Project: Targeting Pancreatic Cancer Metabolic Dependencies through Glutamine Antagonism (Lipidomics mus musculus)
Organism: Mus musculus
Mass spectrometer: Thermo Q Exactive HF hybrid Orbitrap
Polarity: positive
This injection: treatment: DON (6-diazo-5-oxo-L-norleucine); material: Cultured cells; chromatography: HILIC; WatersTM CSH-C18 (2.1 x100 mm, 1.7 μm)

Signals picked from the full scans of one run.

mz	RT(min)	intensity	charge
680.7025	15.76	3.5e4	1
694.7184	15.76	3.3e4	1
628.5512	15.76	2.8e4	-
361.2344	15.76	2.7e4	-
634.6133	15.79	1.6e5	1
768.6285	15.79	1.4e5	-
631.5661	15.79	1.3e5	1
798.6818	15.79	1.3e5	-
692.6664	15.79	1.2e5	1
656.5951	15.79	1.2e5	1
648.5930	15.79	1.2e5	1
974.7500	15.79	9.9e4	1
616.6025	15.79	6.3e4	1
784.6216	15.79	5.9e4	-
749.5374	15.79	2.3e4	-
691.4848	15.79	1.9e4	-
792.6712	15.79	1.9e4	-
627.5321	15.81	1.5e5	1
622.5770	15.81	8.5e4	-
803.6998	15.81	7.0e4	-
663.6035	15.81	5.9e4	-
690.6030	15.81	4.7e4	1
842.5784	15.81	1.5e4	-
741.5679	15.81	1.4e4	-
537.3800	15.81	1.2e4	-
705.6142	15.83	1.4e5	1
870.6943	15.83	1.1e5	1
863.6975	15.83	7.6e4	1
667.6709	15.83	4.5e4	-
681.6871	15.83	4.1e4	-
602.5483	15.83	3.9e4	-
646.5768	15.83	3.7e4	-
647.5610	15.83	3.7e4	-
361.2732	15.83	2.7e4	-
650.6353	15.83	2.0e4	-
815.5874	15.83	1.6e4	-
786.6373	15.85	1.0e5	1
679.5845	15.85	1.0e5	1
782.6034	15.85	5.1e4	-
896.7094	15.85	3.0e4	-
